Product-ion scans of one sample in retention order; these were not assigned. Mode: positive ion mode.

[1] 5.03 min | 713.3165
peaks = [(217.1237,27),(240.0948,21),(313.2181,23),(343.2028,22),(379.2169,27),(433.0917,23),(437.3107,25),(456.2592,22),(473.3226,48),(587.3199,22),(613.4443,21),(634.1671,21),(711.4161,20),(713.3172,100)]

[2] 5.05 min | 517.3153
peaks = [(188.0608,20),(215.1481,22),(217.1255,39),(221.1507,26),(235.1704,24),(281.1390,100),(283.1435,21),(407.2811,21),(435.2894,23),(456.2787,18),(472.3068,19),(499.3072,24),(515.3377,50),(517.3124,53)]

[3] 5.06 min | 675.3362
peaks = [(187.1846,36),(201.1654,59),(217.1587,35),(251.1452,29),(305.2282,35),(371.2741,53),(391.3003,74),(417.2778,38),(418.2797,33),(435.2944,86),(436.2964,40),(453.3021,100),(454.2993,44),(481.2874,32)]

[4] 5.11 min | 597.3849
peaks = [(203.1762,21),(277.2506,70),(294.2774,57),(295.2692,26),(305.2423,21),(322.2749,100),(346.1546,22),(385.1626,20),(388.2865,57),(405.3163,44),(415.2991,47),(433.3035,38),(434.3102,20),(491.2726,20)]

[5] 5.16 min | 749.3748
peaks = [(289.1759,17),(301.2156,14),(365.2425,49),(379.2699,16),(407.2590,47),(411.2599,26),(425.2607,39),(426.2664,25),(453.2657,100),(454.2610,32),(471.2738,86),(472.2888,25),(511.2708,17),(602.2431,14)]

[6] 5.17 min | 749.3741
peaks = [(261.1013,30),(301.2156,30),(365.2503,52),(410.3208,21),(411.2548,40),(413.3345,23),(425.2664,58),(426.2815,29),(427.2771,23),(453.2654,100),(454.2660,39),(471.2704,81),(539.2556,28),(565.2291,22)]

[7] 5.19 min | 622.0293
peaks = [(285.0316,14),(342.1647,13),(383.1460,13),(418.3131,12),(421.3526,17),(423.3672,12),(428.1163,14),(441.3692,15),(454.3471,13),(466.6615,17),(508.5109,16),(543.7080,16),(619.3445,14),(622.0295,100)]

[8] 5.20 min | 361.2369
peaks = [(183.1158,36),(187.1128,42),(225.1253,29),(225.1634,48),(239.1829,29),(267.1714,92),(269.1841,38),(285.1863,44),(286.1809,25),(298.2247,32),(315.2257,32),(325.2151,56),(343.2287,100),(361.2320,76)]

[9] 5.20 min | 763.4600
peaks = [(205.1575,1),(206.1714,1),(217.0902,1),(293.1772,2),(295.0998,1),(416.6766,1),(423.3609,2),(456.7263,1),(495.0449,1),(497.3182,2),(631.4245,2),(685.3580,1),(689.4067,1),(763.4591,100)]

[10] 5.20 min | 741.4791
peaks = [(189.1617,15),(204.1803,22),(207.1734,40),(219.1737,16),(229.0727,13),(405.3496,26),(406.3495,15),(423.3630,88),(424.3575,20),(441.3725,100),(442.3711,37),(459.3813,29),(460.3912,20),(497.3254,13)]

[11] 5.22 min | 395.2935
peaks = [(189.1637,37),(191.1061,48),(201.1708,37),(203.1784,36),(215.1758,27),(227.1387,26),(243.2116,65),(245.1567,45),(247.1382,24),(247.1723,43),(259.1646,25),(313.2135,38),(317.2297,25),(395.2882,100)]

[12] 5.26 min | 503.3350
peaks = [(187.1511,44),(189.1302,31),(189.1619,35),(191.1439,86),(203.1781,100),(204.1815,56),(393.3180,68),(411.3239,53),(439.2801,64),(439.3146,50),(485.2896,62),(486.2873,36),(500.3375,31),(503.3399,55)]

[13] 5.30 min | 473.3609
peaks = [(175.1472,24),(177.1659,16),(187.1476,48),(191.1787,47),(203.1780,16),(234.1348,15),(235.1710,33),(247.1697,32),(261.1434,16),(277.1984,15),(283.2050,26),(363.2669,15),(456.3297,15),(473.3576,100)]

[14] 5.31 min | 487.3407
peaks = [(187.1475,24),(199.1455,22),(213.1304,23),(215.1433,24),(217.1582,29),(233.1545,58),(261.1438,46),(269.1906,38),(315.1907,44),(405.3131,25),(451.3268,28),(469.3265,35),(470.3418,20),(487.3382,100)]

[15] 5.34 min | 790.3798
peaks = [(233.0821,2),(249.1163,2),(265.1037,3),(267.1229,42),(268.1219,5),(387.1791,100),(388.1820,21),(404.2108,3),(409.1628,45)]

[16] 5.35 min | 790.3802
peaks = [(249.1150,2),(267.1219,41),(268.1255,6),(281.0987,5),(387.1801,100),(388.1836,26),(409.1617,39)]

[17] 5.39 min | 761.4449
peaks = [(256.0689,4),(270.1689,4),(409.1567,8),(411.0107,4),(421.3398,3),(427.3555,5),(516.2032,4),(529.7764,4),(617.2316,4),(633.2857,3),(663.3860,3),(729.4136,3),(759.3700,4),(761.4458,100)]

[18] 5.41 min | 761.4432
peaks = [(217.1575,4),(291.1229,4),(376.2090,5),(388.2263,4),(401.0807,4),(413.2595,5),(449.2230,4),(512.3451,4),(555.1840,5),(572.9142,4),(668.1287,4),(725.3085,4),(741.1525,5),(761.4459,100)]

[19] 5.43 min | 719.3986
peaks = [(215.1164,10),(339.1160,8),(357.0274,10),(413.2697,8),(419.2557,8),(423.2872,9),(424.2857,14),(441.3062,100),(442.3024,49),(442.4002,9),(443.2975,12),(488.1378,8),(507.2831,8),(577.6317,10)]

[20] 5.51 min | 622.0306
peaks = [(213.0488,13),(227.0618,13),(237.1358,14),(287.1644,17),(290.1955,12),(365.2062,10),(411.2666,10),(467.2168,11),(468.9256,14),(488.3615,13),(519.0765,11),(522.2739,12),(524.1005,13),(622.0302,100)]

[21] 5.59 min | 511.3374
peaks = [(229.1974,10),(235.1629,10),(241.1592,15),(255.0664,22),(274.1281,13),(328.1567,9),(337.1441,11),(349.1769,10),(349.2260,10),(355.1771,10),(385.2661,13),(416.3090,11),(509.3224,15),(511.3334,100)]

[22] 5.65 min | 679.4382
peaks = [(197.1029,10),(199.1113,11),(219.0256,11),(301.1768,11),(328.1500,14),(337.1024,17),(349.2014,12),(351.2139,100),(351.2826,11),(352.2170,25),(435.0093,11),(486.3271,10),(533.1310,11),(623.2438,10)]

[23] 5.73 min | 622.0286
peaks = [(235.1703,8),(299.1610,10),(358.2257,10),(367.2513,9),(409.1839,16),(413.2760,9),(427.1230,8),(437.2260,8),(550.2855,9),(559.1632,9),(592.2982,9),(594.7313,11),(620.2850,9),(622.0273,100)]

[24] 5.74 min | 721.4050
peaks = [(214.1054,8),(317.2110,7),(333.2040,100),(334.2112,23),(335.2205,72),(336.2224,21),(337.1054,35),(366.2512,7),(369.1539,7),(409.1723,52),(410.1674,8),(425.2143,7),(502.3723,8),(627.0558,7)]

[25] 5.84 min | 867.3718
peaks = [(383.1841,4),(437.1899,30),(437.8991,7),(438.2017,5),(452.2492,5),(453.1671,100),(453.2563,6),(454.1726,40),(455.1560,4),(501.2989,6),(516.1479,6),(528.4041,5),(541.3344,4),(867.3693,10)]

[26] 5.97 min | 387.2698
peaks = [(188.1537,11),(239.2623,16),(243.1872,12),(255.2140,8),(257.0171,14),(259.1204,14),(314.1001,9),(336.1978,10),(346.1857,10),(349.1659,14),(369.1962,10),(385.1732,13),(385.2183,10),(387.2727,100)]

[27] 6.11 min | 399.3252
peaks = [(197.1319,31),(201.1258,28),(220.2161,29),(227.1379,24),(237.1808,24),(283.2430,36),(299.2346,37),(362.2939,25),(363.3077,45),(379.2967,36),(380.3068,32),(381.3100,53),(382.3206,30),(399.3224,100)]

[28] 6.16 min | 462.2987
peaks = [(186.1365,11),(187.1496,18),(215.1425,16),(269.1446,12),(285.1868,19),(305.2179,13),(329.2374,12),(337.2748,100),(338.2798,11),(340.2680,11),(399.2593,11),(425.3403,12),(443.3669,23),(462.2952,16)]

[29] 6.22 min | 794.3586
peaks = [(209.1292,13),(247.0748,13),(256.9666,15),(275.1935,16),(351.1284,14),(352.2292,14),(453.0349,13),(473.1957,14),(494.2453,28),(542.2620,16),(734.3364,58),(735.3418,32),(791.4760,15),(794.3595,100)]

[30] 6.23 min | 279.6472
peaks = [(173.1333,50),(181.0288,57),(184.0654,43),(192.9525,37),(200.1988,25),(204.0916,67),(209.1576,46),(219.0211,74),(219.0555,43),(230.8689,31),(235.0527,20),(240.0981,100),(255.0926,68),(270.0904,54)]

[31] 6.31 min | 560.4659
peaks = [(178.0150,10),(205.0110,9),(220.1498,9),(240.0742,9),(273.0700,12),(279.2129,10),(286.9146,14),(347.0831,19),(353.1204,9),(358.1774,10),(378.1687,10),(416.1175,9),(499.3161,13),(560.4605,100)]

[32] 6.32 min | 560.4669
peaks = [(253.1612,11),(255.0965,13),(257.1515,14),(263.0172,13),(274.1586,11),(299.2050,11),(304.2316,11),(306.1390,10),(349.1674,12),(430.7253,11),(474.2986,10),(483.9510,12),(500.3086,13),(560.4630,100)]

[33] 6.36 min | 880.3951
peaks = [(234.1332,7),(273.1480,6),(298.8843,9),(355.1908,7),(357.0966,8),(486.1527,7),(488.3348,6),(760.3469,12),(761.3399,11),(801.0255,7),(820.3696,32),(821.3784,13),(878.5050,7),(880.3961,100)]

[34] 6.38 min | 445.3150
peaks = [(189.0702,8),(189.1309,11),(236.1304,13),(245.2196,13),(260.1013,10),(267.9127,13),(302.1052,9),(313.2239,12),(326.9660,10),(360.7908,12),(362.1602,11),(384.1848,9),(427.1268,9),(445.3126,100)]

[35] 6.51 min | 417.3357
peaks = [(173.0972,50),(191.1058,58),(199.1512,33),(227.1490,27),(233.2214,27),(269.1886,88),(273.1793,38),(285.1888,27),(287.2002,52),(325.2579,29),(381.3191,40),(382.3143,41),(399.3296,100),(400.3151,38)]

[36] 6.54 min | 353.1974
peaks = [(182.0739,18),(183.1156,13),(213.0351,15),(214.1729,14),(224.1312,15),(225.1255,13),(232.1198,24),(261.1529,12),(282.1654,17),(302.2292,17),(317.1773,24),(335.1895,100),(337.1736,20),(353.1994,58)]

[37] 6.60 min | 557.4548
peaks = [(203.1734,13),(235.2388,13),(265.2173,15),(270.1900,11),(277.2128,26),(279.2311,18),(289.2133,18),(291.2291,17),(429.3677,12),(445.3241,15),(487.3714,16),(539.4434,20),(541.3120,13),(557.4512,100)]

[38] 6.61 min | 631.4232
peaks = [(208.1081,8),(249.1297,9),(317.1748,53),(318.1759,13),(333.1477,15),(335.1866,83),(336.1960,32),(337.1018,26),(337.1880,17),(351.1790,10),(353.1956,100),(354.2018,33),(376.7203,9),(406.3087,10)]

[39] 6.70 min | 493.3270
peaks = [(181.1059,17),(189.1589,18),(193.1632,16),(201.1681,39),(202.1645,14),(203.1413,17),(227.0983,16),(228.0984,15),(229.1976,16),(325.2205,17),(351.1848,17),(459.2759,25),(472.1707,16),(493.3250,100)]

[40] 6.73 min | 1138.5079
peaks = [(223.1562,15),(229.0732,16),(351.1881,39),(369.1994,25),(395.2000,14),(397.1808,14),(516.3160,15),(564.5222,15),(601.2193,16),(619.3416,14),(683.4266,20),(810.3787,14),(1078.4810,13),(1138.4976,100)]

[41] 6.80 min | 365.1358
peaks = [(191.0790,7),(191.1061,13),(205.1227,20),(221.0088,15),(237.1097,11),(243.0973,12),(289.1893,14),(307.0445,11),(308.1558,7),(344.9907,14),(351.1736,6),(365.1361,100)]

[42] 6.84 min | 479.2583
peaks = [(217.0414,12),(218.1259,9),(225.1172,10),(256.0166,9),(272.1590,10),(287.1947,9),(347.2307,9),(352.1524,9),(364.3041,10),(369.1929,20),(380.3342,10),(425.0998,15),(459.3317,11),(479.2615,100)]

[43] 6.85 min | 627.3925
peaks = [(266.1316,17),(267.1946,18),(317.2100,100),(319.2267,16),(333.1722,26),(351.1477,18),(351.1814,52),(366.6618,19),(369.2018,84),(400.2216,20),(416.2204,28),(431.2151,16),(499.3809,18),(599.2594,17)]

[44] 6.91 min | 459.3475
peaks = [(176.1107,32),(223.1503,28),(235.2102,22),(239.1783,24),(245.1893,31),(259.2068,24),(313.2256,25),(395.3281,33),(423.3264,30),(425.3442,23),(439.3570,25),(442.3408,29),(457.3719,100),(459.3431,61)]

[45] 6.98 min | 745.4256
peaks = [(201.1590,15),(207.0964,12),(227.1971,13),(242.0331,16),(281.0477,11),(301.1385,21),(393.3611,15),(411.3559,100),(412.3592,16),(413.3666,13),(505.3587,14),(521.7167,11),(623.3149,13),(650.3015,11)]

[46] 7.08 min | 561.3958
peaks = [(204.1102,13),(206.1635,16),(235.0942,15),(303.1279,14),(372.2397,18),(375.0941,15),(443.1414,14),(457.2408,13),(471.2961,13),(481.1788,14),(487.2685,14),(515.3060,13),(526.3244,14),(561.3918,100)]

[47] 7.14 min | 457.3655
peaks = [(177.1618,16),(191.1824,25),(200.1018,18),(203.1810,14),(207.1777,22),(208.1789,17),(209.1375,14),(227.1836,18),(229.1986,15),(235.1709,15),(263.2045,15),(284.2254,15),(305.2778,16),(457.3701,100)]

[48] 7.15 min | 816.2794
peaks = [(290.0625,4),(291.0602,6),(309.0742,100),(310.0785,18),(310.1430,4),(330.9447,3),(381.1113,4),(399.1223,34),(423.7417,5),(441.3013,4),(469.3049,4),(546.1557,5),(704.9609,4),(748.3356,4)]

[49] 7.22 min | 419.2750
peaks = [(184.9817,7),(199.0219,6),(243.2198,6),(308.2117,7),(310.1291,6),(323.2718,7),(334.1754,8),(357.1711,5),(361.2470,10),(363.2599,6),(393.2020,7),(403.1631,5),(408.9612,5),(419.2766,100)]

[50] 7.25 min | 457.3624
peaks = [(190.0423,10),(191.1775,11),(205.2063,17),(235.1687,23),(241.1580,10),(299.1901,10),(302.2190,12),(307.2021,10),(309.2480,14),(311.2369,11),(316.1581,10),(413.3127,10),(455.2786,100),(455.3546,45)]

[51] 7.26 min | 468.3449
peaks = [(189.1656,60),(192.1440,69),(193.0961,49),(199.0678,56),(215.1042,51),(235.1669,97),(276.0349,63),(291.2026,100),(332.1358,55),(339.2275,54),(358.1777,51),(380.3506,59),(395.2518,63),(465.3028,49)]

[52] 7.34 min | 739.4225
peaks = [(224.1463,12),(274.8929,10),(289.2572,9),(310.8839,10),(333.1653,10),(361.1144,12),(388.1983,10),(411.2501,11),(431.1688,14),(535.6381,11),(579.3842,13),(583.3465,9),(651.3120,10),(739.4290,100)]

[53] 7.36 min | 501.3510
peaks = [(181.1272,18),(188.0884,11),(201.0818,13),(201.1641,13),(227.1470,10),(229.0076,11),(260.1571,14),(337.9795,10),(340.2126,16),(353.2114,10),(405.0786,11),(407.1635,11),(499.3788,11),(501.3562,100)]

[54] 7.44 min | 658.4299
peaks = [(186.1467,10),(196.1321,61),(197.1353,14),(214.1446,100),(300.1809,11),(314.2027,30),(317.0640,9),(414.2645,11),(427.2758,41),(428.2843,12),(527.3330,68),(549.3118,15),(639.2823,15),(640.4058,12)]

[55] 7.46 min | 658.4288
peaks = [(186.1457,9),(196.1343,100),(214.1420,21),(314.1963,10),(377.2852,9),(427.2815,37),(505.0239,8),(513.4565,9),(527.3351,45),(528.3443,9),(639.2677,9),(640.2808,8),(640.4111,11),(656.3042,10)]

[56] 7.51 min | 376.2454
peaks = [(199.1121,12),(204.1040,21),(205.0983,9),(214.0799,14),(219.1150,12),(223.1418,11),(248.9241,22),(257.0303,11),(264.1246,40),(303.1859,13),(316.2195,54),(337.2078,17),(374.3072,10),(376.2423,100)]

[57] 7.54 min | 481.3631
peaks = [(183.1214,6),(209.1330,4),(277.1369,4),(291.1683,6),(297.2538,6),(298.0935,5),(302.2120,6),(376.3029,6),(422.9632,4),(464.2772,4),(465.3286,5),(479.3071,8),(479.3579,5),(481.3619,100)]

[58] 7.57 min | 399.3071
peaks = [(204.1751,8),(209.0274,12),(256.0751,9),(267.1538,5),(282.2695,7),(306.2406,7),(315.1494,5),(379.3071,4),(397.2247,9),(397.3192,7),(399.3061,100)]

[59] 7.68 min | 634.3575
peaks = [(190.0460,18),(231.0390,19),(260.1653,31),(279.0974,18),(339.1392,19),(411.3506,19),(462.2126,25),(517.2873,25),(532.2969,20),(570.2978,23),(574.3570,28),(577.2359,31),(577.2675,25),(634.3545,100)]

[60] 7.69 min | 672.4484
peaks = [(186.1519,16),(196.1329,93),(197.1332,16),(200.1659,18),(210.1478,100),(214.1433,94),(228.1581,37),(314.1951,29),(427.2816,33),(527.3339,35),(528.3387,18),(541.3541,61),(654.4287,29),(655.4252,15)]

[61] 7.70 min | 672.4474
peaks = [(196.1312,56),(210.1466,100),(214.1438,62),(228.1636,25),(314.1949,24),(380.2363,18),(414.2436,34),(441.2887,42),(489.1905,21),(521.2155,24),(527.3312,62),(528.3327,23),(541.3479,25),(614.3606,20)]

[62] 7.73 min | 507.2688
peaks = [(203.1440,9),(241.1100,15),(251.1757,13),(263.9855,10),(264.1737,12),(299.2087,10),(335.2620,10),(336.1734,9),(360.1910,13),(365.6513,11),(400.1348,10),(413.0734,10),(449.2749,9),(507.2669,100)]

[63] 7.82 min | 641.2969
peaks = [(219.1349,3),(463.3271,3),(507.7808,4),(535.2404,4),(552.2322,4),(567.2243,8),(581.2747,9),(582.2698,3),(595.2502,6),(608.2610,3),(609.2776,16),(610.2690,7),(639.2363,4),(641.2956,100)]

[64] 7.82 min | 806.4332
peaks = [(197.1356,16),(217.2013,16),(312.2009,16),(316.1595,17),(317.1552,18),(347.1758,16),(350.1739,18),(471.3779,16),(603.3799,15),(636.3294,15),(703.2772,17),(713.4643,17),(746.4100,33),(806.4272,100)]

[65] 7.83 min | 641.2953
peaks = [(176.1794,16),(205.0929,16),(279.2318,11),(338.2040,14),(369.1787,12),(435.2254,15),(478.3412,12),(535.2349,20),(566.2501,14),(607.2653,17),(609.2073,16),(609.2596,22),(639.2340,24),(641.2952,100)]

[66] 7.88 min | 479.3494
peaks = [(184.0720,19),(187.1555,22),(225.0470,17),(227.0406,17),(228.0216,13),(239.0459,15),(249.0923,17),(251.0450,16),(285.0024,15),(299.0627,35),(341.1381,19),(355.0674,17),(413.3723,15),(479.3503,100)]

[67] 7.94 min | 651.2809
peaks = [(211.1493,9),(254.1796,8),(277.1869,12),(531.3307,8),(547.2873,10),(559.2548,9),(577.2261,9),(589.2405,10),(591.2612,17),(592.2484,10),(619.4708,10),(649.2462,14),(649.4398,13),(651.2789,100)]

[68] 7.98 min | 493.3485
peaks = [(173.1334,100),(177.0912,63),(185.1344,91),(205.1269,68),(267.1795,47),(273.1066,48),(291.2658,48),(305.2779,43),(327.2272,51),(387.3258,48),(411.3163,61),(416.3206,46),(429.3310,87),(435.2700,41)]

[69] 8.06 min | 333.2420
peaks = [(224.1298,100),(240.2707,10),(331.2137,16)]

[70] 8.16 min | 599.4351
peaks = [(187.1131,4),(201.1327,4),(201.1563,4),(244.0435,4),(301.1301,4),(306.2057,4),(319.1965,28),(337.2064,100),(338.2013,10),(339.2284,5),(355.2154,11),(368.2151,5),(447.3817,5),(496.2671,5)]

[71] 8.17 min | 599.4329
peaks = [(210.0802,8),(218.1634,11),(220.1353,9),(247.1371,9),(259.0895,11),(265.1405,11),(287.2014,19),(319.1941,24),(320.2029,12),(337.2030,100),(338.2106,21),(355.2144,21),(401.3468,11),(407.0904,10)]

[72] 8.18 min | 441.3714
peaks = [(177.1301,84),(190.1652,70),(191.1767,80),(200.1027,52),(205.1952,75),(215.1774,100),(217.1915,79),(219.1326,54),(233.1858,49),(265.1561,61),(283.1747,55),(313.2452,78),(338.2043,54),(423.3598,87)]

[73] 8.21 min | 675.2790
peaks = [(267.1241,100),(323.1862,94),(415.1708,61),(433.1841,26),(471.2372,31),(487.2117,43),(488.2169,21),(501.2333,15),(527.2993,50),(529.2169,34),(530.2231,23),(589.2421,73),(590.2526,26),(591.2475,16)]

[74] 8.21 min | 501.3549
peaks = [(181.1005,11),(181.1212,43),(205.0802,10),(207.1878,14),(229.1918,13),(253.1811,19),(306.1812,11),(309.2119,10),(480.3291,10),(483.3561,15),(487.0267,11),(487.3008,12),(499.3748,28),(501.3563,100)]

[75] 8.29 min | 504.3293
peaks = [(197.0829,25),(211.0531,20),(236.1263,33),(251.1797,19),(259.1541,23),(278.2086,20),(365.3446,24),(392.2077,26),(393.1988,26),(442.2905,21),(442.3630,18),(501.3618,72),(502.3667,26),(504.3352,100)]

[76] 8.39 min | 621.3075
peaks = [(433.1565,18),(474.1885,19),(531.2493,32),(533.2510,29),(545.2499,22),(547.2412,18),(559.2308,40),(560.2362,18),(561.2469,100),(562.2549,37),(565.2553,27),(591.2545,54),(593.2759,56),(594.2728,25)]

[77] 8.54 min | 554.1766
peaks = [(223.0622,36),(225.0449,47),(226.0374,20),(227.0527,12),(267.9993,12),(268.9792,12),(281.0480,28),(285.0085,33),(286.0019,26),(297.0779,11),(299.0604,31),(300.0550,12),(355.0703,100),(373.0785,14)]

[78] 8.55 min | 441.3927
peaks = [(187.1478,27),(201.1141,20),(203.1878,21),(216.1828,20),(219.1709,25),(227.1822,21),(229.1942,27),(315.2315,100),(316.2328,24),(365.2923,20),(409.3244,21),(423.3275,20),(423.3713,37),(441.3951,27)]

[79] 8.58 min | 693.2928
peaks = [(316.1501,10),(317.1997,12),(503.2422,100),(504.2419,28),(505.2410,11),(520.2358,16),(563.2617,19),(606.2855,18),(607.2505,18),(608.2536,17),(631.2842,16),(690.4399,11),(691.3170,90),(691.4959,14)]

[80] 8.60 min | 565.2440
peaks = [(420.2288,9),(452.2271,4),(492.2187,11),(493.2632,7),(494.2595,4),(503.2442,57),(504.2524,15),(505.2158,8),(506.2252,5),(521.2537,29),(522.2590,17),(537.2524,13),(563.3904,5),(565.2422,100)]

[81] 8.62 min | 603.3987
peaks = [(242.1016,35),(272.1193,16),(311.2346,15),(391.2342,16),(409.2729,17),(492.2843,20),(494.3430,16),(495.4835,21),(518.4239,19),(536.2223,22),(543.3870,31),(583.4144,23),(601.3993,25),(603.3998,100)]

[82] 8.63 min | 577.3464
peaks = [(193.1582,1),(210.1506,1),(219.0641,1),(232.1272,1),(251.1239,1),(251.1572,1),(290.0985,1),(321.2224,2),(349.2096,4),(350.2151,1),(365.2025,1),(463.2768,13),(478.2893,1),(577.3456,100)]

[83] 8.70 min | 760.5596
peaks = [(184.0723,60),(257.2260,38),(272.2595,100),(273.2618,34),(274.2603,24),(278.2457,43),(290.2492,43),(308.2594,42),(363.3049,24),(436.3407,25),(528.4780,30),(529.4757,24),(532.4695,32),(562.4833,23)]

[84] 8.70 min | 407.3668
peaks = [(171.1146,29),(189.1635,30),(203.1835,18),(215.1809,23),(217.1957,20),(229.1969,40),(231.1230,22),(239.1823,18),(243.2063,23),(265.2185,19),(267.2079,30),(283.2444,23),(391.2915,25),(407.3630,100)]

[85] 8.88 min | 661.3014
peaks = [(459.2103,18),(460.2194,17),(461.2261,14),(473.2300,37),(487.2474,28),(515.2466,69),(516.2477,22),(547.2647,16),(575.2664,100),(576.2682,27),(601.2768,16),(602.2773,24),(659.2798,31),(661.3024,39)]

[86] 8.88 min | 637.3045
peaks = [(211.0954,26),(231.1438,5),(271.1229,5),(449.1454,21),(495.3582,5),(575.2899,5),(576.3855,8),(577.3803,7),(581.2411,8),(634.4861,5),(635.2809,9),(635.3601,5),(635.5091,5),(637.3080,100)]

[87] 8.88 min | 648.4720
peaks = [(175.1579,45),(191.1762,44),(211.0965,100),(267.1673,41),(299.2119,42),(335.2237,41),(403.3283,42),(568.4206,78),(569.4144,87),(590.3927,88),(645.2881,41),(645.4694,42),(646.4636,50),(646.5166,43)]

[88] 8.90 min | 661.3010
peaks = [(459.2147,42),(460.2245,22),(473.2455,37),(487.2525,32),(488.2376,21),(515.2415,100),(516.2478,19),(547.2604,19),(575.2653,99),(576.2647,43),(601.2770,21),(602.2725,20),(659.2845,32),(661.3076,60)]

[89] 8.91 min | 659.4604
peaks = [(227.1229,33),(267.0832,30),(305.1519,33),(313.1964,34),(389.2463,30),(447.2905,30),(515.2540,31),(516.2451,44),(563.3823,32),(574.3309,28),(575.2695,100),(576.2753,56),(639.4067,27),(657.4524,53)]

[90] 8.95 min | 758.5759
peaks = [(184.0739,44),(274.2516,66),(275.2364,70),(280.2646,23),(286.2746,100),(287.2756,32),(292.2641,50),(293.2643,22),(310.2746,25),(350.3069,21),(542.4896,28),(560.5041,67),(561.5057,26),(575.4923,21)]

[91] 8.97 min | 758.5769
peaks = [(184.0753,90),(185.0742,22),(257.2272,43),(275.2363,66),(280.2641,45),(286.2721,100),(287.2751,27),(292.2619,59),(378.3349,45),(542.4987,22),(560.5015,60),(561.5037,29),(578.5183,24),(579.5115,34)]

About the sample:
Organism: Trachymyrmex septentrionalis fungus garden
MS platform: maXis
Method: C18 reversed phase, ESI, maXis Q-TOF
Extract: dichloromethane/methanol
Material: fungus garden
Project: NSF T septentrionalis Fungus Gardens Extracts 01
